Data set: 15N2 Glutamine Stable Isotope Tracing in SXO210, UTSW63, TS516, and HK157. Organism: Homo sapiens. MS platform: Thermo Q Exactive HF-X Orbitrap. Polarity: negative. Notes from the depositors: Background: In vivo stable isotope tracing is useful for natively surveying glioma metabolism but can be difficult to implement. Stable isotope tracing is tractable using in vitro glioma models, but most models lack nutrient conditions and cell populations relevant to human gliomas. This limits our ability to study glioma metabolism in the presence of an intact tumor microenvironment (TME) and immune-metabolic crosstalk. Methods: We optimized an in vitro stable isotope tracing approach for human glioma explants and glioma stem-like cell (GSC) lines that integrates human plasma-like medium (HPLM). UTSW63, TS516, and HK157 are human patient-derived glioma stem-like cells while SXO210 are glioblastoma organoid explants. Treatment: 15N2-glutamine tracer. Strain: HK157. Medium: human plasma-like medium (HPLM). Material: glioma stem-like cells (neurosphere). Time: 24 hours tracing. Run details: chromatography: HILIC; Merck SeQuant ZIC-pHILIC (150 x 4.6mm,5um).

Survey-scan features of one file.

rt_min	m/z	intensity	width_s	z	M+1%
6.72	373.024	4.0e4	8	-	-
6.74	202.026	1.0e5	24	-	-
6.74	105.019	7.6e4	10	-	-
6.74	87.020	7.1e4	35	-	-
6.74	537.030	6.0e4	10	-	-
6.74	121.039	5.0e4	15	-	-
6.74	505.082	4.8e4	13	-	-
6.74	98.967	3.7e4	15	-	-
6.76	181.015	1.1e5	24	-	-
6.76	156.954	4.6e4	14	-	-
6.76	185.154	3.5e4	55	-	-
6.78	72.993	6.3e5	6	-	-
6.78	299.006	1.0e5	20	-	-
6.78	232.979	1.0e5	56	-	-
6.78	365.031	5.8e4	20	-	-
6.78	548.956	4.0e4	14	-	-
6.78	187.072	3.8e4	8	-	-
6.78	384.987	3.7e4	9	-	-
6.78	390.893	3.5e4	15	-	-
6.80	146.046	5.7e5	3	-	-
6.80	223.020	2.7e5	28	-	-
6.80	426.961	1.2e5	22	-	-
6.80	238.993	1.0e5	29	-	-
6.80	376.905	5.9e4	20	-	-
6.80	387.026	5.1e4	23	-	-
6.80	142.996	4.2e4	28	-	-
6.80	132.982	3.7e4	54	-	-
6.82	174.992	1.7e5	53	-	-
6.82	305.023	1.2e5	21	-	-
6.82	157.994	1.2e5	33	-	-
6.82	345.015	1.1e5	21	-	-
6.82	236.992	1.0e5	29	-	-
6.82	320.996	6.4e4	23	-	-
6.82	508.964	5.3e4	18	-	-
6.82	155.947	3.7e4	14	-	-
6.84	116.972	2.6e5	9	-	-
6.84	141.047	1.8e5	19	-	-
6.84	203.023	1.1e5	9	-	-
6.84	220.119	1.1e5	8	-	-
6.84	410.987	7.9e4	22	-	-
6.84	228.049	6.9e4	6	-	-
6.84	183.027	6.3e4	8	-	-
6.84	144.030	4.8e4	15	-	-
6.84	276.942	3.5e4	20	-	-
6.86	99.009	5.3e4	26	-	-
6.86	231.023	4.5e4	6	-	-
6.86	256.995	4.3e4	67	-	-
6.88	141.015	7.2e5	6	-	-
6.88	72.993	6.8e5	15	-	-
6.88	141.019	2.3e5	5	-	-
6.88	140.986	1.9e5	9	-	-
6.88	229.044	1.7e5	8	-	-
6.88	168.993	9.8e4	16	-	-
6.88	141.013	9.8e4	35	-	-
6.88	384.985	6.1e4	29	-	-
6.88	127.003	5.5e4	6	-	-
6.88	157.036	5.2e4	9	-	-
6.88	374.919	3.7e4	33	-	-
6.90	137.035	1.2e5	7	-	-
6.90	382.028	7.8e4	6	-	-
6.90	403.000	7.0e4	14	-	-
6.90	464.031	3.9e4	11	-	-
6.91	262.069	1.9e5	9	-	-
6.91	202.048	1.5e5	9	-	-
6.91	284.051	1.1e5	9	-	-
6.91	300.025	9.7e4	7	-	-
6.91	218.022	8.9e4	8	-	-
6.91	278.043	8.7e4	9	-	-
6.91	176.056	4.5e4	9	-	-
6.93	102.019	4.5e5	7	-	-
6.93	265.044	5.0e4	7	-	-
6.93	238.025	4.7e4	8	-	-
6.95	166.054	3.0e5	39	-	-
6.95	137.996	3.6e4	28	-	-
6.97	170.996	2.3e5	8	-	-
6.97	136.999	2.2e5	50	-	-
6.97	141.048	1.6e5	8	-	-
6.97	119.059	6.4e4	48	-	-
6.97	157.027	3.7e4	25	-	-
6.97	352.945	3.6e4	32	-	-
6.99	185.994	7.3e5	233	-	-
6.99	75.009	4.0e5	13	-	-
6.99	450.922	4.2e4	25	-	-
6.99	157.061	3.7e4	16	-	-
7.01	168.993	4.6e4	15	-	-
7.01	156.955	3.5e4	16	-	-
7.03	128.010	4.6e5	35	1	3
7.03	265.929	3.7e4	12	-	-
7.05	181.071	4.3e5	5	-	-
7.05	384.958	6.8e4	27	-	-
7.05	384.833	6.3e4	7	-	-
7.05	124.973	3.7e4	15	-	-
7.07	173.957	1.1e5	56	-	-
7.07	228.018	8.2e4	12	-	-
7.07	196.983	6.1e4	21	-	-
7.07	340.923	3.9e4	18	-	-
7.07	235.953	3.8e4	38	-	-
7.07	321.027	3.5e4	50	-	-
7.09	72.993	6.2e5	7	-	-
7.09	102.056	6.2e5	7	-	-
7.09	114.980	4.5e4	25	-	-
7.09	145.062	4.0e4	11	-	-
7.09	336.887	3.8e4	35	-	-
7.09	155.947	3.7e4	23	-	-
7.11	174.977	4.6e4	5	-	-
7.11	85.999	3.6e4	6	-	-
7.13	234.999	1.1e5	5	-	-
7.13	210.954	5.7e4	5	-	-
7.15	119.011	6.1e4	42	-	-
7.15	132.923	5.1e4	25	-	-
7.15	278.903	3.5e4	7	-	-
7.17	78.959	4.1e5	4	-	-
7.17	230.032	2.4e5	22	1	13
7.19	385.114	5.9e4	14	-	-
7.19	119.037	5.2e4	5	-	-
7.19	132.030	5.0e4	9	-	-
7.19	141.021	4.4e4	5	-	-
7.21	278.077	7.4e5	8	1	9
7.21	415.138	2.6e5	6	-	-
7.21	294.051	2.4e5	8	1	13
7.21	398.036	1.8e5	8	-	-
7.21	274.051	1.7e5	7	-	-
7.21	382.062	1.6e5	7	-	-
7.21	360.080	1.6e5	8	-	-
7.21	376.054	8.7e4	10	-	-
7.21	358.018	8.7e4	10	-	-
7.21	300.059	8.4e4	8	-	-
7.21	152.002	6.0e4	6	-	-
7.21	375.989	4.0e4	9	-	-
7.21	496.013	4.0e4	7	-	-
7.21	440.021	3.8e4	8	-	-
7.21	475.075	3.8e4	5	-	-
7.21	159.066	3.8e4	49	-	-
7.21	471.968	3.5e4	8	-	-
7.23	254.033	5.7e5	9	1	8
7.23	270.007	2.3e5	8	-	-
7.23	281.052	1.2e5	7	-	-
7.23	431.111	1.2e5	6	-	-
7.23	285.045	1.2e5	8	-	-
7.23	373.991	1.2e5	9	-	-
7.23	376.137	1.2e5	7	-	-
7.23	393.156	9.8e4	6	-	-
7.23	272.004	9.6e4	7	-	-
7.23	368.124	8.9e4	8	-	-
7.23	414.010	6.6e4	8	-	-
7.23	371.136	6.3e4	6	-	-
7.23	316.033	6.1e4	8	-	-
7.23	455.995	6.0e4	9	-	-
7.23	336.036	6.0e4	8	-	-
7.23	389.966	5.8e4	8	-	-
7.23	241.093	5.8e4	6	-	-
7.23	297.026	5.4e4	6	-	-
7.23	311.991	5.3e4	9	-	-
7.23	489.070	4.3e4	5	-	-
7.23	473.096	4.2e4	5	-	-
7.23	383.114	3.7e4	10	-	-
7.23	101.080	3.7e4	31	-	-
7.25	369.120	2.8e5	8	1	12
7.25	244.067	9.8e4	8	-	-
7.25	480.039	7.1e4	9	-	-
7.25	163.061	6.9e4	9	-	-
7.25	333.973	5.3e4	7	-	-
7.25	349.947	3.9e4	10	-	-
7.27	105.019	8.9e4	21	-	-
7.27	116.928	4.6e4	42	-	-
7.27	352.010	4.3e4	9	-	-
7.27	119.031	4.1e4	61	-	-
7.27	369.098	4.1e4	7	-	-
7.27	155.037	3.8e4	52	-	-
7.31	94.925	6.2e5	7	-	-
7.31	239.077	1.6e5	27	-	-
7.31	132.946	1.1e5	25	-	-
7.31	238.910	9.8e4	13	-	-
7.31	384.959	6.8e4	15	-	-
7.31	196.900	4.7e4	25	-	-
7.31	135.921	4.4e4	32	-	-
7.31	119.011	4.4e4	7	-	-
7.31	154.966	4.0e4	7	-	-
7.31	101.042	3.7e4	28	-	-
7.33	88.004	7.0e5	10	-	-
7.33	116.972	5.6e5	35	-	-
7.33	179.056	5.0e5	28	-	-
7.33	242.051	4.2e5	40	1	11
7.33	71.014	2.7e5	9	-	-
7.33	118.969	2.0e5	32	-	-
7.33	307.084	5.6e4	16	-	-
7.33	272.032	4.0e4	57	-	-
7.33	153.017	3.9e4	33	-	-
7.33	262.871	3.6e4	7	-	-
7.34	187.097	2.6e5	9	-	-
7.34	320.913	5.7e4	8	-	-
7.34	214.866	3.5e4	8	-	-
7.34	156.965	3.5e4	29	-	-
7.36	113.024	5.3e5	40	1	6
7.36	101.024	2.7e5	150	-	-
7.36	143.035	1.2e5	35	-	-
7.36	100.985	4.4e4	33	-	-
7.36	202.019	4.3e4	7	-	-
7.36	304.939	3.7e4	28	-	-
7.38	94.925	7.2e5	7	-	-
7.38	119.947	5.5e5	26	-	-
7.38	121.944	1.6e5	25	-	-
7.38	222.936	7.0e4	27	-	-
7.38	132.923	5.9e4	15	-	-
7.38	255.016	4.9e4	9	-	-
7.38	174.007	3.6e4	16	-	-
7.40	88.040	5.4e5	4	-	-
7.40	139.984	1.1e5	8	-	-
7.40	384.833	8.6e4	29	-	-
7.40	190.017	6.5e4	4	-	-
7.40	74.962	5.9e4	12	-	-
7.40	228.984	3.9e4	40	-	-
7.40	254.884	3.5e4	32	-	-
7.42	167.020	5.5e5	6	-	-
7.42	290.088	5.6e4	9	-	-
7.42	212.054	5.5e4	7	-	-
7.44	72.993	6.2e5	31	-	-
7.44	234.047	1.0e5	13	-	-
7.44	135.058	6.4e4	6	-	-
7.44	181.036	4.1e4	10	-	-
7.46	323.079	1.3e5	8	-	-
7.46	310.114	1.2e5	8	-	-
7.46	257.036	9.1e4	10	-	-
7.46	168.993	7.6e4	13	-	-
7.46	250.021	7.4e4	11	-	-
7.46	210.002	6.7e4	11	-	-
7.46	231.015	4.7e4	13	-	-
7.46	243.062	4.0e4	7	-	-
7.46	126.019	3.9e4	24	-	-
7.46	138.031	3.6e4	17	-	-
7.48	316.116	6.1e5	8	1	13
7.48	212.065	4.0e5	10	1	7
7.48	131.046	1.3e5	7	-	-
7.48	245.979	7.4e4	11	-	-
7.48	119.037	6.3e4	15	-	-
7.48	399.030	5.8e4	8	-	-
7.48	96.960	5.4e4	10	-	-
7.50	283.029	4.9e5	11	1	12
7.50	361.007	4.6e5	9	1	12
7.50	203.994	4.1e5	9	-	-
7.50	299.087	4.0e5	7	1	8
7.50	152.044	3.4e5	10	-	-
7.50	166.980	3.4e5	9	-	-
7.50	215.039	2.7e5	9	-	-
7.50	341.072	2.0e5	8	-	-
7.50	310.125	1.9e5	8	-	-
7.50	387.165	1.8e5	7	-	-
7.50	145.999	1.6e5	10	-	-
7.50	292.072	1.6e5	7	-	-
7.50	205.991	1.2e5	10	-	-
7.50	452.139	1.0e5	5	-	-
7.50	321.069	9.3e4	7	-	-
7.50	343.069	8.1e4	7	-	-
7.50	241.091	7.5e4	6	-	-
7.50	294.069	7.5e4	9	-	-
7.50	152.996	7.0e4	8	-	-
7.50	359.043	6.9e4	6	-	-
7.50	147.996	6.8e4	9	-	-
7.50	373.020	6.1e4	7	-	-
7.50	247.976	5.9e4	8	-	-
7.50	225.976	5.8e4	11	-	-
7.50	494.123	5.7e4	5	-	-
7.50	341.150	5.5e4	6	-	-
7.50	101.058	5.4e4	27	-	-
7.50	343.051	5.0e4	6	-	-
7.50	119.059	4.7e4	29	-	-
7.50	157.006	4.6e4	24	-	-
7.50	365.116	4.6e4	8	-	-
7.50	229.113	3.8e4	31	-	-
7.52	112.051	4.5e5	9	-	-
7.52	366.108	3.3e5	10	-	-
7.52	357.046	1.8e5	8	-	-
7.52	228.039	1.7e5	9	-	-
7.52	436.165	1.5e5	6	-	-
7.52	360.010	1.1e5	9	-	-
7.52	166.039	1.1e5	9	-	-
7.52	415.004	8.4e4	9	-	-
7.52	178.072	8.0e4	6	-	-
7.52	510.097	7.7e4	7	-	-
7.52	171.006	7.7e4	9	-	-
7.52	170.010	6.1e4	9	-	-
7.52	303.001	6.0e4	5	-	-
7.52	149.045	4.6e4	30	-	-
7.52	307.980	4.6e4	11	-	-
7.52	265.103	3.9e4	5	-	-
7.52	319.912	3.9e4	8	-	-
7.52	191.067	3.9e4	5	-	-
7.52	401.027	3.6e4	5	-	-
7.54	168.018	4.0e5	8	-	-
7.54	166.013	1.8e5	8	-	-
7.54	320.072	1.7e5	7	-	-
7.54	282.033	1.6e5	11	-	-
7.54	251.998	1.3e5	9	-	-
7.54	336.046	1.2e5	6	-	-
7.54	198.015	6.9e4	14	-	-
7.54	379.028	6.8e4	9	-	-
7.54	417.002	6.1e4	7	-	-
7.54	165.005	5.9e4	8	-	-
7.54	261.953	5.9e4	9	-	-
7.54	124.040	5.6e4	15	-	-
7.54	96.020	4.9e4	6	-	-
7.54	438.984	4.7e4	7	-	-
7.54	95.014	4.6e4	19	-	-
7.54	131.059	3.5e4	5	-	-
7.54	288.997	3.5e4	6	-	-
7.56	308.115	2.7e5	8	-	-
7.56	224.979	2.2e5	8	-	-
7.56	124.015	1.8e5	7	-	-
7.56	230.016	9.1e4	10	-	-
7.56	347.103	8.3e4	6	-	-
7.56	294.991	8.2e4	6	-	-
7.56	226.976	7.7e4	7	-	-
7.56	189.003	5.2e4	7	-	-
7.56	116.928	5.2e4	17	-	-
7.56	205.052	4.9e4	7	-	-
7.56	399.144	3.9e4	7	-	-
7.58	298.114	7.3e5	6	1	9
7.58	211.001	3.4e5	7	-	-
7.58	167.060	3.3e5	8	-	-
7.58	88.055	3.3e5	5	-	-
7.58	71.014	2.3e5	14	-	-
7.58	180.087	2.3e5	10	-	-
7.58	74.025	2.1e5	11	-	-
7.58	271.102	2.0e5	6	-	-
7.58	168.987	1.8e5	21	-	-
7.58	161.045	9.9e4	37	-	-
7.58	85.029	9.3e4	36	-	-
7.58	115.015	8.6e4	40	-	-
7.58	154.097	8.4e4	14	-	-
7.58	203.028	7.8e4	6	-	-
7.58	306.100	7.8e4	6	-	-
7.58	110.072	5.6e4	14	-	-
7.58	334.125	5.4e4	6	-	-
7.58	86.025	5.2e4	16	-	-
7.59	176.009	3.5e5	5	-	-
7.59	72.009	2.0e5	7	-	-
7.59	118.027	1.2e5	8	-	-
7.59	178.006	1.0e5	5	-	-
7.59	200.054	8.5e4	6	-	-
7.59	183.004	3.9e4	7	-	-
7.61	208.934	4.7e5	25	-	-
7.61	252.038	2.5e5	5	-	-
7.61	170.043	1.2e5	7	-	-
7.61	157.013	7.3e4	6	-	-
7.61	95.980	5.4e4	29	-	-
7.61	182.020	5.4e4	39	-	-
7.63	254.035	1.3e5	9	-	-
7.63	215.092	1.0e5	7	-	-
7.63	142.929	3.6e4	7	-	-
7.65	268.801	2.3e5	6	-	-
7.65	282.777	1.8e5	6	-	-
7.65	286.772	1.8e5	6	-	-
7.65	302.746	1.5e5	6	-	-
7.65	266.804	1.4e5	5	-	-
7.65	301.025	1.2e5	5	-	-
7.65	284.975	1.2e5	3	-	-
7.65	270.798	1.1e5	6	-	-
7.65	210.842	9.9e4	6	-	-
7.65	298.751	9.4e4	6	-	-
7.65	288.769	7.0e4	7	-	-
7.65	384.957	5.3e4	7	-	-
7.67	80.917	5.4e5	5	-	-
7.67	78.919	4.7e5	5	-	-
7.67	284.774	3.3e5	6	-	-
7.67	270.966	2.8e5	6	-	-
7.67	152.883	2.5e5	8	-	-
7.67	231.010	2.1e5	7	-	-
7.67	300.748	2.0e5	7	-	-
7.67	268.969	1.7e5	5	-	-
7.67	110.976	1.3e5	6	-	-
7.67	226.816	1.2e5	6	-	-
7.67	228.013	1.1e5	7	-	-
7.67	323.838	9.5e4	5	-	-
7.67	171.031	8.6e4	14	-	-
7.67	316.722	7.9e4	13	-	-
7.67	216.970	7.8e4	15	-	-
7.67	224.819	7.7e4	8	-	-
7.67	417.066	7.4e4	6	-	-
7.67	208.845	7.2e4	6	-	-
7.67	219.034	7.0e4	6	-	-
7.67	227.079	6.5e4	14	-	-
7.67	226.952	6.0e4	6	-	-
7.67	265.879	5.2e4	5	-	-
7.67	318.719	5.0e4	8	-	-
7.67	110.940	3.5e4	29	-	-
7.69	80.965	4.3e5	6	-	-
7.69	158.040	3.9e5	8	-	-
7.69	181.015	2.8e5	8	-	-
7.69	290.088	2.7e5	6	-	-
7.69	150.886	2.4e5	13	-	-
7.69	165.040	2.4e5	7	-	-
7.69	166.860	1.3e5	8	-	-
7.69	226.016	1.2e5	15	-	-
7.69	302.017	1.1e5	7	-	-
7.69	329.030	1.0e5	8	-	-
7.69	190.039	8.4e4	9	-	-
7.69	242.790	7.7e4	6	-	-
7.69	240.793	6.0e4	7	-	-
7.69	122.033	5.6e4	15	-	-
7.69	182.834	5.5e4	6	-	-
